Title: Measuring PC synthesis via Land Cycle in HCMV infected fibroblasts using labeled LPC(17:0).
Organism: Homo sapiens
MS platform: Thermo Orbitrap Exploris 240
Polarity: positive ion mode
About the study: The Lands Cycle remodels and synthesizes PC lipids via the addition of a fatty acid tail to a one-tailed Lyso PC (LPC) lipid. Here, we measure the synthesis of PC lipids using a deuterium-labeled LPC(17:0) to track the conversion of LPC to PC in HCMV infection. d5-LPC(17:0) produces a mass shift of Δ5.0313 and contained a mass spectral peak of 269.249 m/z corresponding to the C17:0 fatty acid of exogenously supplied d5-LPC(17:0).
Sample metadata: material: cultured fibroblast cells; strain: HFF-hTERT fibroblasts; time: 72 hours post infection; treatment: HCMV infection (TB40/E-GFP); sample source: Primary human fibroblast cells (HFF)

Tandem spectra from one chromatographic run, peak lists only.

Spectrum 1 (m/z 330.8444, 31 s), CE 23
202.0655 (1.000)
89.0594 (0.622)
326.8997 (0.606)
165.9354 (0.580)
181.1172 (0.569)

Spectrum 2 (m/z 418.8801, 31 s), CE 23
277.0673 (1.000)
250.1021 (0.931)
60.0135 (0.915)
130.0487 (0.849)

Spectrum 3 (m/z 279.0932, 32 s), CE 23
279.0930 (1.000)
165.9782 (0.320)
83.9552 (0.295)
120.8419 (0.289)
207.8418 (0.278)
196.1163 (0.275)
105.0139 (0.255)
101.9264 (0.244)

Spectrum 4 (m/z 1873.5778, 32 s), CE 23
433.0399 (1.000)
1168.5509 (0.799)
181.6201 (0.783)
251.0278 (0.771)
246.2030 (0.769)
1012.7532 (0.767)
385.7756 (0.764)
673.1123 (0.739)
581.4548 (0.693)
436.6841 (0.679)

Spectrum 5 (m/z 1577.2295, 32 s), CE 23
157.1297 (1.000)
835.7138 (0.840)
298.1437 (0.822)

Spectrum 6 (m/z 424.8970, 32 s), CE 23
157.9240 (1.000)
179.0464 (0.912)
55.0532 (0.893)

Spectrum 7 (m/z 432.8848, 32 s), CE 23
74.4052 (1.000)
136.7542 (0.977)
325.7746 (0.974)
129.5285 (0.909)
263.3782 (0.889)
50.3764 (0.881)
93.3412 (0.880)
58.8451 (0.858)
140.7453 (0.856)
78.0720 (0.855)
69.0303 (0.797)
63.6014 (0.792)

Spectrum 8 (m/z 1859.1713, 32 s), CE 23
518.9004 (1.000)
1008.4166 (0.940)
1552.7748 (0.911)
476.0287 (0.823)
159.0956 (0.804)
226.4575 (0.779)
243.3568 (0.767)
175.6831 (0.762)
228.4051 (0.759)
197.5814 (0.747)
337.6183 (0.744)
1225.6309 (0.735)
384.6583 (0.722)
167.2519 (0.720)

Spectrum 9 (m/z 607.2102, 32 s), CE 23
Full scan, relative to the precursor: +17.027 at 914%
526.6563 (1.000)
464.0333 (0.973)
533.2743 (0.931)
346.1396 (0.888)
185.0841 (0.870)
327.1055 (0.799)
227.8592 (0.791)

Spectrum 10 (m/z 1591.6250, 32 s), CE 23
1131.6392 (1.000)
165.1494 (0.932)
805.0841 (0.918)
273.7519 (0.875)
784.1481 (0.852)
240.5707 (0.791)

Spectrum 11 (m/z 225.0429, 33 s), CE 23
225.0432 (1.000)
126.0646 (0.236)

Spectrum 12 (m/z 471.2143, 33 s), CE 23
471.2147 (1.000)
383.9116 (0.293)
329.9933 (0.289)
50.9765 (0.277)
137.0842 (0.272)
55.0157 (0.252)

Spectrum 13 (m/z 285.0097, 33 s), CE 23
178.0195 (1.000)
109.0480 (0.933)
104.0240 (0.854)

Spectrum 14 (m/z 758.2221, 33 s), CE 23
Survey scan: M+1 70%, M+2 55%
299.0617 (1.000)
429.0890 (0.532)
503.1075 (0.525)
415.0368 (0.385)
355.0699 (0.380)
359.0291 (0.317)
281.0509 (0.258)
239.0956 (0.203)
221.0851 (0.137)
149.0449 (0.116)
225.0436 (0.112)
167.0556 (0.099)
295.1036 (0.090)
758.2185 (0.061)
625.8828 (0.057)
341.0198 (0.049)
525.9421 (0.042)
90.8989 (0.041)
367.8508 (0.040)
620.9048 (0.038)

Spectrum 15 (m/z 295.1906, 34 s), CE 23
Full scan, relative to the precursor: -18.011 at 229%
222.0378 (1.000)
217.2143 (0.985)
133.8331 (0.931)
210.8002 (0.899)

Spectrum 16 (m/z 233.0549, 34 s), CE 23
233.0548 (1.000)
93.0481 (0.125)

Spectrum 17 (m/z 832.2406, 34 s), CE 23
355.0700 (1.000)
299.0623 (0.251)
221.0847 (0.174)
281.0517 (0.153)
239.0960 (0.151)
429.0889 (0.126)
415.0372 (0.106)
197.0044 (0.093)
126.8898 (0.075)
516.0212 (0.071)
672.5734 (0.071)

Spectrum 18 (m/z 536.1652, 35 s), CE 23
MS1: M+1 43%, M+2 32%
299.0613 (1.000)
281.0507 (0.542)
503.1063 (0.336)
415.0361 (0.304)
175.9786 (0.256)

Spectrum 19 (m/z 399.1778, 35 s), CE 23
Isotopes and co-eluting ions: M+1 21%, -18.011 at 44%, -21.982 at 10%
399.1777 (1.000)
100.8526 (0.032)
73.0843 (0.031)
170.1255 (0.031)
200.9931 (0.029)
115.8945 (0.026)
113.8420 (0.024)

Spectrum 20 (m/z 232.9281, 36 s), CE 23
134.8288 (1.000)
127.0958 (0.992)
144.8166 (0.984)
87.9683 (0.938)
229.2535 (0.937)
93.9036 (0.920)
55.0730 (0.884)
59.0631 (0.852)
159.9626 (0.827)

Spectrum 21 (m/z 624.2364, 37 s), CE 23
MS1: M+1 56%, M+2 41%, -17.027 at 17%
295.1031 (1.000)
239.0961 (0.772)
531.9745 (0.647)
418.6729 (0.598)

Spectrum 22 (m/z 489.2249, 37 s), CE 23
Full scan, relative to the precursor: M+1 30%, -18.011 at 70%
489.2243 (1.000)
58.0734 (0.076)
200.2293 (0.076)
459.4302 (0.076)
244.8174 (0.074)

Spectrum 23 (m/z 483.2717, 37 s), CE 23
171.2072 (1.000)
231.1877 (0.966)
423.8800 (0.917)
250.1843 (0.907)
358.0644 (0.888)
142.8792 (0.871)
229.2132 (0.861)
131.0309 (0.821)

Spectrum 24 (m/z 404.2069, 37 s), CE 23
88.9780 (1.000)
71.1822 (0.856)
104.2671 (0.766)
141.7492 (0.762)
99.8141 (0.761)
57.4791 (0.727)
80.3978 (0.683)
124.0582 (0.678)
124.8383 (0.671)
75.2555 (0.665)

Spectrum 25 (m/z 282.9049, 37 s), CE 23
192.1837 (1.000)
188.9023 (0.960)
143.8242 (0.921)
76.1014 (0.869)
54.9227 (0.835)

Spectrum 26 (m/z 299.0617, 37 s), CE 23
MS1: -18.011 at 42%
299.0631 (1.000)
283.0761 (0.742)
96.8672 (0.726)
56.0499 (0.698)
105.1405 (0.691)
85.0259 (0.620)

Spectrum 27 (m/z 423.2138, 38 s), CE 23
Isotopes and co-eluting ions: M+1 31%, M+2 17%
423.2142 (1.000)
318.7919 (0.103)
83.9683 (0.083)
197.2056 (0.082)
183.1977 (0.080)
389.2638 (0.080)
102.8857 (0.078)
246.2663 (0.071)

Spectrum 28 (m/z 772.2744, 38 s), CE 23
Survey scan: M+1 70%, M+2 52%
90.9769 (1.000)
88.9784 (0.950)
183.9081 (0.830)
558.1794 (0.814)
261.8791 (0.787)
92.1096 (0.743)
167.0796 (0.685)
140.1598 (0.658)

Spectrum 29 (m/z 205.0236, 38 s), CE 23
205.0230 (1.000)
88.9782 (0.180)
124.0861 (0.119)
107.9053 (0.112)
98.1198 (0.106)
109.1179 (0.103)
46.0579 (0.102)
121.8490 (0.095)

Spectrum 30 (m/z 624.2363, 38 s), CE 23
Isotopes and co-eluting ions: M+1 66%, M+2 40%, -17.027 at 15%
518.1174 (1.000)
187.0237 (0.902)
319.3633 (0.888)
287.0281 (0.885)
74.9160 (0.773)
213.7546 (0.768)
134.8448 (0.738)

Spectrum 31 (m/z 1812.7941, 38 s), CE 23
676.6312 (1.000)
260.4966 (0.974)
160.4461 (0.939)
196.1799 (0.927)
177.3777 (0.920)
1016.6788 (0.912)
761.0580 (0.911)
270.2407 (0.871)
228.1956 (0.845)
171.0801 (0.842)

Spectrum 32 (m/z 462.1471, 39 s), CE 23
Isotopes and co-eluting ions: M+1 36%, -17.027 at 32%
50.9503 (1.000)
89.9675 (0.941)
142.1246 (0.911)
69.0785 (0.902)
161.0465 (0.900)

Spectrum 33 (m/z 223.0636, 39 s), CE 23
223.0634 (1.000)
122.0873 (0.135)
121.8816 (0.126)
207.2637 (0.120)
129.9132 (0.119)
122.9973 (0.114)
129.0157 (0.111)

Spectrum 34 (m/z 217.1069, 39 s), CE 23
217.1067 (1.000)
54.9021 (0.221)
105.0596 (0.204)

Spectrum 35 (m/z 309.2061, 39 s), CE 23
53.0413 (1.000)
158.0960 (0.950)
62.9638 (0.906)
208.8909 (0.831)

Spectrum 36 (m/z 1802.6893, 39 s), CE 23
1619.6019 (1.000)
614.6438 (0.993)
173.5004 (0.963)
1164.2792 (0.951)
515.3916 (0.885)
1651.9006 (0.860)
168.1228 (0.837)
290.1361 (0.794)

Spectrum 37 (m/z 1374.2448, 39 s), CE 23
208.8307 (1.000)
639.4902 (0.955)
656.5828 (0.901)
150.1277 (0.899)
196.1647 (0.899)
463.8878 (0.882)
887.5205 (0.854)
407.1389 (0.848)
158.1013 (0.811)

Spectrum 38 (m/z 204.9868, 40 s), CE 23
204.9869 (1.000)
88.9781 (0.192)
83.1034 (0.109)

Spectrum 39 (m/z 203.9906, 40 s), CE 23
203.9910 (1.000)
202.0657 (0.322)
124.0439 (0.154)
87.9223 (0.148)

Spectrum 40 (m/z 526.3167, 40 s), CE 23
201.0695 (1.000)
462.9415 (0.896)
142.8498 (0.877)
391.4129 (0.833)
219.0786 (0.773)
208.2403 (0.754)
136.1246 (0.734)

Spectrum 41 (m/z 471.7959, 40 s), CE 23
153.8688 (1.000)
394.1806 (0.966)

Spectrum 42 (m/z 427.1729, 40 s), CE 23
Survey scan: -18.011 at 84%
427.1737 (1.000)
341.0982 (0.234)
53.0443 (0.214)
315.0237 (0.206)
103.9877 (0.203)
104.1263 (0.200)
57.0344 (0.197)

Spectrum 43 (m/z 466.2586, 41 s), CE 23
53.5805 (1.000)
62.8211 (0.909)
407.6170 (0.904)
73.4281 (0.871)
151.2326 (0.832)
92.9979 (0.829)
54.6930 (0.811)
60.2090 (0.808)
66.4134 (0.786)
53.8415 (0.772)
115.3494 (0.740)
56.2603 (0.740)

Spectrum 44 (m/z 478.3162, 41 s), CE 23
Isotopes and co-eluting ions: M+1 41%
109.9798 (1.000)
468.0504 (0.977)
386.4267 (0.938)
303.8721 (0.936)
236.2359 (0.932)
226.0112 (0.912)
66.0204 (0.897)
476.2031 (0.896)
370.4226 (0.876)
343.3196 (0.867)

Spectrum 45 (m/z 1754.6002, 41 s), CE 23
590.7813 (1.000)
193.6340 (0.992)
406.8011 (0.992)
254.1256 (0.968)
524.8931 (0.931)
240.6462 (0.907)
323.0897 (0.835)
382.0180 (0.812)

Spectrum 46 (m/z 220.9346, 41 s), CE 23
90.9765 (1.000)
54.0213 (0.184)
144.9703 (0.179)
162.1516 (0.169)
160.9300 (0.159)
84.0062 (0.158)

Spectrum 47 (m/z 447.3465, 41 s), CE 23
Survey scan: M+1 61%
429.1468 (1.000)
73.9786 (0.735)
217.7798 (0.729)
217.9826 (0.683)
141.9610 (0.678)
441.9248 (0.677)

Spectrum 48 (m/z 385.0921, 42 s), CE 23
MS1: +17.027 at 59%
385.0922 (1.000)
62.1841 (0.128)
68.9784 (0.122)
54.4650 (0.117)
62.1549 (0.116)
143.7410 (0.115)
165.6867 (0.107)
104.0955 (0.103)
118.6636 (0.100)
85.8265 (0.097)
67.6325 (0.096)
177.2792 (0.093)

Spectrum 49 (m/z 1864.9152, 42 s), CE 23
1021.9193 (1.000)
897.5565 (0.976)
298.2079 (0.950)
428.7205 (0.943)
754.7458 (0.928)
335.7205 (0.926)
909.8698 (0.921)
514.2554 (0.865)
838.9891 (0.857)
575.9612 (0.854)
413.3502 (0.814)
159.8775 (0.809)
248.5246 (0.796)
257.6084 (0.783)

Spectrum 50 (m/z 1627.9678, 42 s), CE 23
736.9847 (1.000)
758.4580 (0.995)
721.9637 (0.986)
493.2829 (0.912)
918.8008 (0.884)
1454.8353 (0.880)
340.2141 (0.856)
269.1839 (0.846)
440.7110 (0.767)
411.1839 (0.754)
432.7286 (0.752)
485.4365 (0.738)

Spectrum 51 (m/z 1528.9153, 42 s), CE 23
500.4001 (1.000)
1380.3121 (0.966)
717.2158 (0.899)
483.4576 (0.896)
241.3405 (0.823)

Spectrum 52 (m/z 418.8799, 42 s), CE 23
203.0855 (1.000)
199.0420 (0.259)
155.8302 (0.189)
117.8400 (0.174)
178.8225 (0.174)
366.8087 (0.173)
243.3069 (0.152)

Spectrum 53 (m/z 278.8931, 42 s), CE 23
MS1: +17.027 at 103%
63.0244 (1.000)
127.9449 (0.969)

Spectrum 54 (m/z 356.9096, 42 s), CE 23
202.0654 (1.000)
287.0074 (0.920)
91.0576 (0.790)
83.0497 (0.619)
130.0075 (0.546)
97.0260 (0.535)

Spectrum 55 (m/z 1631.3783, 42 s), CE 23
1037.2944 (1.000)
629.1771 (0.888)
285.4756 (0.882)
1110.2340 (0.877)
462.9966 (0.869)
872.3529 (0.840)
391.0705 (0.814)
639.8571 (0.788)
189.1510 (0.780)
197.5499 (0.716)

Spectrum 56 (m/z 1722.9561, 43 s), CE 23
1006.3726 (1.000)
632.0010 (0.988)
1107.4843 (0.967)
389.7005 (0.927)
817.9205 (0.920)
192.2670 (0.915)
919.6696 (0.894)
616.4876 (0.893)
808.6188 (0.882)
152.2705 (0.864)
509.1095 (0.837)
736.1487 (0.831)
996.8695 (0.799)

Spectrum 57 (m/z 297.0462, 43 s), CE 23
297.0462 (1.000)
286.7115 (0.456)
63.9914 (0.452)
134.3355 (0.431)
57.7343 (0.422)
78.4117 (0.398)
50.6910 (0.391)
66.3592 (0.386)
54.1689 (0.375)

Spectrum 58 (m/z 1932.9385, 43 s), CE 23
199.9708 (1.000)
537.0269 (0.952)
220.9144 (0.869)
199.8363 (0.831)
624.4767 (0.809)
467.0043 (0.799)
363.1120 (0.775)

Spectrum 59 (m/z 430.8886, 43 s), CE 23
361.0260 (1.000)
427.7810 (0.457)
324.9675 (0.408)
136.0674 (0.398)
147.1206 (0.397)
198.8360 (0.372)

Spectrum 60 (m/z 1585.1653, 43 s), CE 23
207.7118 (1.000)
354.7226 (0.948)
284.5529 (0.938)
182.9474 (0.900)
270.4113 (0.889)
383.8177 (0.888)
375.6476 (0.863)
214.7503 (0.788)
1006.3073 (0.766)
989.9508 (0.750)
